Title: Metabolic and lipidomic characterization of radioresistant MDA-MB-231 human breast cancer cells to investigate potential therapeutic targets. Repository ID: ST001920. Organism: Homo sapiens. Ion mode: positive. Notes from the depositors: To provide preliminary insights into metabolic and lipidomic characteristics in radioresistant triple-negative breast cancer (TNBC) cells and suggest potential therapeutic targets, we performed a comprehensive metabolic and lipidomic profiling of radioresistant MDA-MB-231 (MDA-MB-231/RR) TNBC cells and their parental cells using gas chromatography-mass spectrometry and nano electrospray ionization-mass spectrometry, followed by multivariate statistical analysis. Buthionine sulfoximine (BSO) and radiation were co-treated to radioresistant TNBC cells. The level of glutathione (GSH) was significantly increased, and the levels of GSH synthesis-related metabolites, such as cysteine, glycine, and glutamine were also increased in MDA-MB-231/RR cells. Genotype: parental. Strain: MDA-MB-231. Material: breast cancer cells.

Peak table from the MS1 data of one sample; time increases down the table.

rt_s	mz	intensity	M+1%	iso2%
23	537.1	2.0e4	-	-
23	595.8	2.7e4	-	-
23	816.2	2.7e4	-	-
23	810.5	2.5e4	-	-
23	504.6	2.4e4	-	-
23	612.1	2.3e4	-	-
23	986.4	2.0e4	-	-
23	773.8	2.0e4	-	-
23	1040.6	1.9e4	-	-
23	644.9	1.8e4	-	-
23	823.7	1.8e4	-	-
23	586.2	1.8e4	-	-
23	580.6	1.8e4	-	-
23	733.6	3.2e4	-	-
23	820.9	2.7e4	-	-
23	1056.6	1.9e4	-	-
23	792.4	1.7e4	-	-
23	831.9	2.1e4	-	-
23	1036.7	2.0e4	-	-
23	658.8	1.9e4	-	-
23	607.3	1.9e4	-	-
23	774.1	1.8e4	-	-
23	1009.0	3.5e4	-	-
23	790.2	2.7e4	-	-
23	592.4	2.6e4	-	-
23	703.5	2.5e4	-	-
23	798.9	2.3e4	-	-
23	815.4	2.3e4	-	-
23	522.5	2.2e4	-	-
23	595.8	2.2e4	-	-
23	598.8	1.8e4	-	-
23	1008.2	1.7e4	-	-
23	610.2	3.4e4	-	-
23	835.0	2.4e4	59	-
23	985.6	2.2e4	-	-
23	797.6	2.1e4	-	-
23	834.8	2.0e4	69	-
23	1036.8	2.0e4	-	-
24	1037.1	2.5e4	-	-
24	615.1	2.4e4	-	-
24	748.5	2.2e4	-	-
24	684.2	2.1e4	-	-
24	809.1	1.8e4	-	-
24	693.7	1.8e4	-	-
24	805.2	3.2e4	-	-
24	611.9	2.8e4	-	-
24	895.7	2.6e4	-	-
24	532.2	2.5e4	-	-
24	789.7	2.4e4	-	-
24	614.7	2.1e4	-	-
24	607.0	2.0e4	-	-
24	628.8	1.9e4	-	-
24	578.5	3.0e4	-	-
24	734.7	2.7e4	-	-
24	758.0	2.3e4	-	-
24	772.5	2.1e4	-	-
24	773.7	2.0e4	-	-
24	793.4	2.0e4	-	-
24	592.5	2.8e4	-	-
24	799.5	2.2e4	-	-
24	823.3	2.1e4	-	-
24	1015.5	1.8e4	-	-
24	1042.3	2.0e4	-	-
24	680.2	1.9e4	54	-
24	768.8	1.8e4	-	-
24	945.2	1.7e4	-	-
24	686.1	2.3e4	-	-
24	577.3	2.1e4	-	-
24	613.2	2.1e4	-	-
24	808.6	2.0e4	-	-
24	592.0	1.9e4	-	-
24	585.1	2.2e4	-	-
24	895.1	2.1e4	-	-
24	563.4	2.3e4	-	-
24	768.5	2.2e4	-	-
24	944.1	1.9e4	-	-
24	1168.7	1.9e4	-	-
25	1168.4	2.8e4	-	-
25	806.6	2.0e4	-	-
25	896.6	2.0e4	66	-
25	1032.8	1.7e4	-	-
25	759.9	3.1e4	-	-
25	822.1	2.4e4	-	-
25	607.2	2.0e4	-	-
25	616.0	1.9e4	-	-
25	762.4	3.2e4	56	-
25	825.4	2.1e4	-	-
25	814.7	1.9e4	-	-
25	777.1	1.8e4	-	-
25	1027.2	1.8e4	-	-
25	1070.2	1.7e4	-	-
25	1009.8	3.5e4	-	-
25	746.5	2.9e4	-	-
25	824.1	2.8e4	-	-
25	1035.9	2.6e4	-	-
25	1056.3	1.8e4	-	-
25	1071.9	1.7e4	-	-
25	581.0	1.7e4	-	-
25	762.6	3.4e4	52	-
25	615.2	3.3e4	-	-
25	895.8	2.5e4	-	-
25	638.4	1.8e4	-	-
25	734.5	3.1e4	-	-
25	733.3	2.5e4	-	-
25	684.2	2.1e4	-	-
25	579.9	2.0e4	-	-
25	522.1	1.9e4	-	-
25	1044.1	1.8e4	81	-
25	623.8	1.8e4	-	-
25	821.5	1.7e4	-	-
25	704.3	1.8e4	-	-
25	746.2	1.7e4	-	-
25	578.3	3.3e4	-	-
25	504.6	2.3e4	-	-
25	1034.8	2.0e4	-	-
25	627.5	1.7e4	-	-
26	625.4	2.4e4	-	-
26	783.5	2.4e4	-	-
26	813.2	2.1e4	-	-
26	782.6	2.9e4	-	-
26	625.8	2.1e4	-	-
26	640.9	2.1e4	-	-
26	796.9	1.8e4	-	-
26	759.7	2.3e4	-	-
26	612.9	2.3e4	-	-
26	784.2	2.2e4	-	-
26	1169.3	2.0e4	-	-
26	733.5	3.4e4	-	-
26	707.7	2.3e4	-	-
26	822.7	2.1e4	-	-
26	722.5	2.1e4	-	-
26	638.7	2.0e4	-	-
26	795.8	2.0e4	-	-
26	827.0	1.8e4	78	-
26	609.6	2.6e4	-	-
26	816.6	2.4e4	-	-
26	706.5	2.1e4	-	-
26	703.5	2.1e4	-	-
26	480.6	1.8e4	-	-
26	1038.2	1.7e4	98	-
26	592.7	3.4e4	-	-
26	609.5	3.2e4	-	-
26	774.7	2.9e4	-	-
26	625.1	2.5e4	-	-
26	825.1	2.2e4	-	-
26	1043.3	1.9e4	-	-
26	1072.1	1.8e4	-	-
26	833.7	1.8e4	-	-
27	732.2	3.1e4	-	-
27	775.2	2.5e4	-	-
27	896.8	2.2e4	63	-
27	1031.1	2.1e4	-	-
27	532.4	2.1e4	-	-
27	896.6	1.9e4	74	-
27	1009.1	3.0e4	-	-
27	720.9	2.2e4	-	-
27	624.1	2.2e4	-	-
27	798.5	2.2e4	-	-
27	623.0	2.0e4	-	-
27	676.1	1.8e4	-	-
27	591.2	1.7e4	-	-
27	1014.6	2.7e4	-	-
27	831.6	1.9e4	-	-
27	625.6	1.9e4	-	-
27	831.2	1.7e4	-	-
27	608.8	3.5e4	-	-
27	1169.6	2.0e4	-	-
27	810.6	1.9e4	-	-
27	480.7	1.9e4	-	-
27	704.8	1.8e4	-	-
27	633.2	1.7e4	-	-
27	1081.9	1.7e4	-	-
27	985.1	2.6e4	-	-
27	522.9	2.2e4	-	-
27	613.2	2.2e4	-	-
27	792.5	2.1e4	-	-
27	824.7	2.0e4	-	-
27	522.9	1.9e4	-	-
27	612.5	1.9e4	-	-
27	814.7	3.0e4	-	-
27	685.1	2.5e4	-	-
27	805.6	2.3e4	-	-
27	757.9	2.0e4	-	-
27	607.4	1.9e4	-	-
27	810.2	1.8e4	-	-
27	820.5	2.8e4	-	-
27	720.1	2.5e4	-	-
27	834.8	2.0e4	71	-
27	772.6	2.0e4	-	-
27	522.1	1.9e4	-	-
27	805.9	1.8e4	-	-
27	718.7	1.7e4	-	-
28	594.1	3.3e4	-	-
28	579.0	3.1e4	-	-
28	817.4	2.9e4	-	-
28	823.0	2.9e4	-	-
28	782.6	2.8e4	-	-
28	706.6	2.4e4	-	-
28	763.0	2.2e4	-	-
28	575.8	2.2e4	-	-
